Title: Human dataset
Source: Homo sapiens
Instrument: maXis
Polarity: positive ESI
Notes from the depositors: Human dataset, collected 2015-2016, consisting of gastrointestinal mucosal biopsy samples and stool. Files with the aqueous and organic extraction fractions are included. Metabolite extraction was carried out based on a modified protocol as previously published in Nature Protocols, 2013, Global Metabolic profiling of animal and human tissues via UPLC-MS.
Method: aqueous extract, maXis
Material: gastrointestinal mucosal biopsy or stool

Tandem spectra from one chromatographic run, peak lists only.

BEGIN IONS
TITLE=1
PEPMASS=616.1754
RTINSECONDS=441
498.1482 3
499.1535 2
555.1655 3
557.1627 41
558.1638 13
559.1682 2
614.1781 8
616.1747 100
END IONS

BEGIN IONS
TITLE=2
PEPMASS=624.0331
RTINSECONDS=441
477.9881 4
540.0049 13
622.0292 100
END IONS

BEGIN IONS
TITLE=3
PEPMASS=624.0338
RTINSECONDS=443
477.9886 6
540.0052 14
622.0291 100
END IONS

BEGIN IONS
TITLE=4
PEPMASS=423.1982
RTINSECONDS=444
101.0684 6
111.1018 6
123.0787 7
140.9821 7
142.8671 6
151.0863 6
166.9791 6
176.9829 5
183.9683 7
185.9634 6
199.1263 5
202.9313 6
204.8927 6
209.0736 6
219.8610 7
225.1417 6
226.9228 6
232.9298 6
233.0724 7
251.0183 6
266.8658 6
275.8010 6
278.8895 5
282.0420 6
287.0548 5
299.9498 5
305.0254 7
307.1468 5
313.2136 8
324.1819 7
327.0693 6
350.9427 5
352.8221 6
405.0756 6
417.1259 7
423.1972 100
END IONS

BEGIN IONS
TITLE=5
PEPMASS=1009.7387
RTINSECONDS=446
101.0720 13
120.0799 73
129.1021 29
133.0610 16
136.0746 100
157.1342 18
183.1472 29
185.1290 21
201.1230 13
204.1335 35
211.1418 19
216.0977 15
217.0639 15
242.1495 18
244.0927 25
249.1246 14
278.1086 13
284.1957 26
314.1167 18
315.1292 40
326.1690 38
327.1712 23
327.2372 16
357.1720 14
428.2137 25
429.1801 20
454.2313 25
478.1896 14
497.2664 13
525.2636 20
567.3833 13
631.3354 20
794.4003 32
795.4047 13
907.4854 27
908.4833 20
END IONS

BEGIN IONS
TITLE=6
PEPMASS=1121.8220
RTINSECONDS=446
120.0805 47
129.1010 44
136.0745 94
157.1301 30
183.1487 67
185.1293 22
200.1024 28
201.1232 22
204.1326 80
211.1448 34
217.0648 37
221.1276 28
242.1502 25
244.0921 50
249.1228 33
284.1970 37
313.1809 35
314.1150 99
315.1283 74
317.2165 37
326.1694 100
388.2521 31
429.2162 22
454.2274 48
455.2246 26
478.1924 22
520.2295 22
525.2625 32
631.3362 33
741.3209 34
794.4036 91
795.4041 36
907.4803 52
1020.5656 56
1091.6052 46
1092.6127 28
END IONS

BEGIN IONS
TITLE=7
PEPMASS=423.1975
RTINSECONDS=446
149.0198 16
152.1044 8
152.8899 8
157.0619 12
159.0060 8
162.1774 8
184.2002 10
201.1230 9
208.8322 10
217.9581 13
225.0432 19
226.8689 10
226.9108 8
249.0632 9
253.0632 10
255.8535 9
258.0201 8
261.1009 9
269.9399 10
287.8838 11
308.1159 8
313.1995 12
316.9607 9
317.0350 10
323.9349 9
326.8320 10
331.2153 8
334.1823 11
341.2322 12
366.9890 9
370.7379 9
376.2274 9
378.9969 12
381.8309 9
402.1483 8
423.1974 100
END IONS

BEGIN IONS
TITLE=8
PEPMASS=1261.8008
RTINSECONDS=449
120.0797 36
129.1017 48
136.0742 34
173.0760 21
183.1484 34
185.1262 22
204.1334 69
244.0905 35
298.2104 24
314.1166 51
315.1269 63
317.2143 32
326.1719 100
327.1685 24
343.1948 23
399.2049 24
407.1546 25
426.2661 27
429.1773 27
454.2267 37
478.1887 22
525.2641 39
631.3365 30
670.2893 25
724.3176 24
741.3234 35
742.3178 34
794.4002 51
795.4000 33
907.4852 49
908.4899 24
1020.5708 34
1021.5749 29
1091.6130 48
1092.6167 21
1204.6830 31
END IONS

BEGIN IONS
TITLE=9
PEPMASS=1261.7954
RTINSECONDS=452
120.0789 55
129.1014 54
136.0735 28
183.1477 25
201.0709 33
204.1335 100
242.1468 49
244.0946 29
249.1231 22
286.1207 25
287.1204 27
314.1154 73
315.1270 38
317.2195 23
326.1706 78
343.1955 24
388.2576 24
428.2119 28
454.2290 38
525.2663 40
542.2295 26
557.2336 28
631.3394 45
638.3495 30
704.3621 25
723.4210 21
741.3262 46
742.3292 42
794.3988 69
795.4083 41
796.4188 22
907.4860 65
908.4946 23
1020.5742 44
1021.5740 24
1091.6230 21
END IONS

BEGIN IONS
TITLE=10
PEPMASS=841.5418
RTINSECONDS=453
110.0702 95
120.0791 91
129.1011 100
136.0753 84
155.1174 22
171.1113 29
173.0698 34
183.1489 63
185.1273 33
185.1676 47
197.1270 25
199.1772 24
201.1252 23
211.1425 25
217.0652 21
217.0974 30
221.1281 30
231.1155 24
244.0925 48
276.1341 25
278.1089 21
284.1969 34
313.1877 36
315.1296 42
326.1664 36
327.1701 29
355.2332 27
357.1860 21
408.1601 25
428.2172 22
429.1943 25
525.2607 35
616.1729 46
617.1772 29
794.3997 44
795.4089 34
END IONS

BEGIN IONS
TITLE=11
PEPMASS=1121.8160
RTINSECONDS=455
101.0723 23
120.0795 61
129.1006 45
136.0748 100
157.1289 27
168.0673 25
173.1247 26
183.1477 45
199.1762 25
201.0669 23
204.1314 73
211.1439 34
217.0643 34
242.1506 22
244.0924 89
261.1593 23
286.1194 24
314.1160 31
315.1282 52
326.1705 43
327.1773 27
328.2422 26
346.1737 26
353.1788 22
357.1792 27
388.2554 24
390.1768 24
427.1978 23
428.2083 22
429.1756 26
454.2269 46
631.3367 23
794.4062 64
907.4827 43
908.4871 31
1091.6066 25
END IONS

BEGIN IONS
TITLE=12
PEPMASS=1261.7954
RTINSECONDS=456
120.0810 94
129.1011 49
136.0770 26
141.0647 28
143.1166 25
157.1321 36
204.0853 29
204.1311 82
242.1511 27
244.0930 34
284.1937 29
313.1877 31
314.1160 48
315.1266 84
317.2198 30
318.1766 27
326.1693 100
327.1798 29
344.1920 27
429.1768 45
454.2314 52
455.2299 28
525.2692 35
526.2673 28
542.2381 35
631.3382 43
662.3187 25
741.3198 35
742.3259 32
794.4031 53
907.4924 42
908.4852 27
1020.5637 30
1021.5771 34
1091.6146 42
1092.6193 27
END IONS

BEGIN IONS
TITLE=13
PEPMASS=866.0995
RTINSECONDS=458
101.0711 8
110.0689 18
120.0788 8
129.0652 8
129.1019 26
136.0753 8
137.0751 9
143.0799 8
159.0918 20
160.0864 8
173.0933 9
183.1126 11
185.0943 12
201.1302 11
205.1018 10
215.1370 12
217.1021 10
229.1210 12
244.0924 9
245.0780 100
246.0807 18
247.0883 8
247.1378 8
251.1085 8
263.1151 8
271.1431 8
328.1311 9
356.1567 9
358.1680 8
379.6900 8
443.2352 9
542.2524 10
631.2913 8
644.0104 10
703.3577 9
715.3184 8
END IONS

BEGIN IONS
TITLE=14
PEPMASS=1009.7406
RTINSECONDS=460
110.0696 29
119.0504 25
120.0796 100
129.1012 90
136.0756 53
143.1166 32
156.0478 27
157.1329 39
159.0927 24
171.1111 44
173.1279 29
183.1477 50
185.1254 25
201.0652 24
201.1223 40
204.1330 63
211.1408 26
213.0849 26
217.0632 48
221.1225 30
227.1811 24
242.1445 26
244.0956 51
278.1158 39
286.1172 33
314.1171 45
314.1626 29
315.1250 36
370.2128 24
390.1283 34
407.1525 25
454.2992 24
591.2754 35
741.3767 25
761.4019 24
794.3998 38
END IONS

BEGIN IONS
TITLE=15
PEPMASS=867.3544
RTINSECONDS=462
104.0521 23
120.0796 100
121.0836 14
129.1013 63
171.1119 14
187.1077 22
189.0720 18
203.0950 12
213.0874 16
215.0989 18
215.1382 15
217.1351 18
219.1465 33
229.1168 15
230.1171 17
233.0985 15
233.1643 20
235.1037 24
243.1316 16
245.0770 72
247.1435 23
249.1214 14
261.1585 18
302.1535 23
317.2174 16
320.1097 19
344.1791 14
346.2116 12
359.1684 12
362.1356 14
364.1479 21
388.2502 18
389.2544 12
605.2702 16
776.3434 19
791.8988 14
END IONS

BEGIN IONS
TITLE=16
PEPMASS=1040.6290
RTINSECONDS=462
102.0540 16
120.0795 100
129.1021 19
160.0776 22
161.0710 19
173.0901 15
205.1003 12
213.0819 18
215.0868 23
215.1382 15
217.0847 17
231.0990 17
233.0956 16
240.1342 13
243.1301 14
245.0763 17
282.1421 14
332.1251 25
344.1258 44
344.1826 18
362.1389 23
364.1479 23
433.1863 13
454.2018 13
475.2202 19
526.2448 15
577.3010 14
604.2645 18
758.3400 14
848.9421 20
883.9705 21
919.4846 15
919.9927 13
964.4155 13
969.0232 13
970.0151 15
END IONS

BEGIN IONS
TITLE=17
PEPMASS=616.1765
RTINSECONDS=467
98.9831 9
129.1032 8
136.0693 10
153.0547 8
158.9660 9
176.9883 8
177.0491 8
186.1180 12
206.1238 8
211.0241 7
215.1822 8
217.0817 8
223.1330 9
232.9997 8
235.1010 8
292.0100 8
302.1613 8
311.8330 8
315.9532 7
351.0134 8
387.8011 8
399.9791 11
406.7217 8
416.9596 8
442.7849 8
460.8893 8
467.4200 8
477.9822 12
496.4398 8
540.0027 13
555.1569 8
557.1627 25
558.0258 8
558.1714 13
603.9406 7
616.1765 100
END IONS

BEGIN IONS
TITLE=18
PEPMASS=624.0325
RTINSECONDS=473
475.9923 4
477.9882 5
540.0054 11
558.0148 4
622.0293 100
END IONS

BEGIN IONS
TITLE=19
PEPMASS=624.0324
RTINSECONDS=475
477.9885 5
540.0051 11
558.0151 5
622.0292 100
END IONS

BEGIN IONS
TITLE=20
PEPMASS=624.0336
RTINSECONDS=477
393.9688 4
477.9868 6
540.0046 13
558.0153 5
622.0287 100
END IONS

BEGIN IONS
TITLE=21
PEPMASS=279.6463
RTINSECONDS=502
98.9840 27
104.1053 16
110.9746 39
118.9210 38
119.0145 15
121.0298 18
124.9981 94
130.0226 16
136.0568 15
136.9296 45
139.0308 18
140.9810 16
148.0477 16
149.0225 36
156.8950 20
158.0376 15
162.9442 67
165.0660 16
166.0612 39
174.9021 26
180.9588 29
181.0238 27
184.0729 100
185.0759 16
192.9098 22
193.0919 18
195.0358 20
207.0495 18
210.9727 17
217.9877 18
224.9003 17
234.9548 16
240.0967 71
244.1099 15
258.0396 19
263.1660 16
END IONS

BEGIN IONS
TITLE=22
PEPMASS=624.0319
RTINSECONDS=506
477.9886 5
540.0051 10
622.0291 100
END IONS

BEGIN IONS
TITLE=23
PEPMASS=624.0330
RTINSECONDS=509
477.9872 6
540.0057 12
558.0156 4
622.0291 100
END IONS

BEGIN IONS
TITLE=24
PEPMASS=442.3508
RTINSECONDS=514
109.1028 11
115.9597 11
117.0653 10
123.1154 15
127.9916 10
132.1012 10
138.9738 11
144.1012 24
145.0499 22
146.1215 14
151.1132 11
155.0086 10
157.0471 21
160.9899 11
161.1362 11
162.1092 17
165.0838 10
165.1221 10
165.1732 10
179.0516 13
179.1421 10
182.9722 10
196.9838 11
221.2249 10
239.2350 12
241.1930 11
244.9148 11
245.2229 10
252.9464 10
268.2933 15
328.9307 13
341.1076 13
348.8607 11
352.9454 16
377.2771 13
442.3506 100
END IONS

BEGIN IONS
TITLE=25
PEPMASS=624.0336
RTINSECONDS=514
477.9884 5
540.0039 14
558.0148 4
622.0287 100
END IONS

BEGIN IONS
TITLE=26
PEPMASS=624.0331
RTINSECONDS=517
477.9885 5
540.0051 13
622.0288 100
END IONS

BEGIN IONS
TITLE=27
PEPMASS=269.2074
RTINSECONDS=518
67.9077 14
115.9624 9
116.9673 8
118.9190 41
120.9248 9
122.9107 8
136.9300 100
137.0961 7
138.9409 9
140.9243 9
149.0204 20
151.9843 8
154.9401 59
155.9802 7
158.9459 9
159.9399 8
161.9624 14
165.8918 11
172.0852 7
172.9529 13
179.8744 10
179.9727 8
184.8894 11
190.9687 8
192.9096 8
192.9569 25
192.9896 8
193.9740 9
194.9941 8
201.8850 7
209.9512 9
211.9433 8
213.2301 8
228.9777 11
238.8924 10
267.0964 7
END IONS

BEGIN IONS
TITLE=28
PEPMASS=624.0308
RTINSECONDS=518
477.9881 5
540.0048 13
558.0167 4
622.0283 100
END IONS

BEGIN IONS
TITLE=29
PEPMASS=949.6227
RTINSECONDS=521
104.1058 10
184.0729 21
478.3285 5
496.3393 100
497.3422 25
498.3452 5
END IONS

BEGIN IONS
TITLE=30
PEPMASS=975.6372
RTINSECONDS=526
104.1069 14
184.0719 19
339.2903 10
478.3281 9
496.3378 100
497.3416 27
498.3376 8
END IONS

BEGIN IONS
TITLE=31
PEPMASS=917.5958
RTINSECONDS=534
136.0757 5
198.0497 7
216.0630 8
266.2819 22
267.2872 7
284.2928 12
285.3014 5
308.2951 9
339.2887 100
340.2895 22
419.2537 14
420.2870 11
438.2972 72
439.2996 15
462.2971 23
463.3012 7
480.3068 99
481.3089 22
482.3130 6
END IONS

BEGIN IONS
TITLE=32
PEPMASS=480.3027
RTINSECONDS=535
155.0069 5
265.2473 4
308.2883 15
339.2834 100
340.2858 19
END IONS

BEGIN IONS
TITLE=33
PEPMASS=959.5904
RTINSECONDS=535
155.0054 4
216.0572 6
308.2879 7
339.2827 96
340.2849 21
419.2460 8
462.2874 25
463.2912 6
480.2988 100
481.3016 25
482.3033 5
END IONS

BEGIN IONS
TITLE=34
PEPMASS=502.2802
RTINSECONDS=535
120.9630 10
136.9263 7
145.9931 7
194.9994 14
339.2815 31
340.2859 10
379.2716 10
441.2263 13
442.2344 9
443.2431 4
459.2383 100
460.2390 28
475.2017 14
502.2788 9
END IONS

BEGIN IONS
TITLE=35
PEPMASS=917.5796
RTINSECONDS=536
104.1054 17
129.0989 21
132.0782 9
142.0222 9
157.1289 14
182.1282 10
184.0702 23
215.0908 9
216.0510 11
219.1533 9
225.0870 9
240.0909 12
240.1864 9
266.2762 15
269.1649 9
339.2839 100
340.2843 21
342.1852 10
372.1412 10
419.2514 10
428.1762 10
438.2892 25
439.2854 17
459.1968 9
462.2874 19
480.2973 71
481.3094 17
522.3463 53
544.3262 12
545.3249 11
577.7246 9
624.1385 10
679.7310 11
776.1144 10
794.4850 10
890.4147 9
END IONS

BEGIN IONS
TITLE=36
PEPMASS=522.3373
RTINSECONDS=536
104.1028 24
124.9942 10
184.0669 100
185.0687 7
339.2753 5
504.3237 5
522.3351 23
END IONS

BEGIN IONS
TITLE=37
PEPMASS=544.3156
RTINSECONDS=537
104.1022 29
146.9752 20
339.2754 16
485.2442 100
486.2476 27
487.2493 5
544.3140 17
END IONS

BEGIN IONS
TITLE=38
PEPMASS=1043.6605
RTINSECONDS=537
104.1022 14
184.0658 23
504.3231 6
522.3338 100
523.3379 31
524.3408 4
1043.6605 12
END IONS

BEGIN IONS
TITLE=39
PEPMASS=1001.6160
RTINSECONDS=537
104.1021 11
184.0655 25
504.3265 6
522.3335 100
523.3375 27
524.3404 6
END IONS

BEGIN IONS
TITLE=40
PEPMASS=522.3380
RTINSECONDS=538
104.1028 24
124.9947 8
184.0670 100
185.0687 6
504.3253 4
522.3357 18
END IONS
